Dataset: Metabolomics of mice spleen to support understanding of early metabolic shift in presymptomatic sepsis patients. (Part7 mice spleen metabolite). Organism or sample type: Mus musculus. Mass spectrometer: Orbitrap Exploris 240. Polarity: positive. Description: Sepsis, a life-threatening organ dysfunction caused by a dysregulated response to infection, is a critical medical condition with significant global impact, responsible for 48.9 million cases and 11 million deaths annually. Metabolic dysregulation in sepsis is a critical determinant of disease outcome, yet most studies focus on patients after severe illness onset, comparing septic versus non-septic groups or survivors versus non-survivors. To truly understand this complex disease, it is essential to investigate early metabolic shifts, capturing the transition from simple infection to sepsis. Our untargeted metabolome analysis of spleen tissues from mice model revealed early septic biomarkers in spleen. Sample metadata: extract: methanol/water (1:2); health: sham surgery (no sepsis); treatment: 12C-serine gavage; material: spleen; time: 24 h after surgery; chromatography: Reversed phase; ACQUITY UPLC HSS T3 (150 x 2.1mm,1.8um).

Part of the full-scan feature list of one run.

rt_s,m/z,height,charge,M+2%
55,297.115,2.4e5,-,-
55,85.089,2.3e5,-,-
55,217.239,2.2e5,-,-
55,172.992,2.0e5,-,-
55,329.096,1.6e5,-,-
55,309.141,1.4e5,-,-
55,453.075,1.4e5,-,-
55,301.153,1.4e5,-,-
55,93.602,1.3e5,-,-
55,261.138,1.2e5,-,-
55,301.113,1.1e5,-,-
55,264.137,1.1e5,-,-
57,73.969,3.3e5,-,-
57,162.956,1.2e5,-,-
58,208.087,7.2e5,1,47
58,160.181,3.7e5,-,-
58,147.163,3.7e5,1,-
58,246.090,2.5e5,-,-
58,218.186,1.2e5,-,-
59,248.090,2.9e5,1,34
59,88.076,2.3e5,-,-
60,118.086,8.2e5,-,-
60,75.092,2.7e5,-,-
60,130.965,3.9e5,-,-
60,148.977,2.6e5,-,-
60,116.986,1.8e5,-,-
60,275.208,1.4e5,-,-
61,119.019,1.2e6,1,13
61,86.993,6.3e5,1,14
61,105.003,5.1e5,1,13
61,132.998,4.3e5,1,21
61,216.951,3.2e5,-,-
61,218.984,2.9e5,-,-
61,232.923,2.6e5,1,-
61,248.900,2.4e5,-,-
61,102.970,2.3e5,-,-
61,114.988,1.9e5,-,-
61,249.949,1.6e5,1,24
61,234.961,1.6e5,-,-
61,68.982,1.5e5,-,-
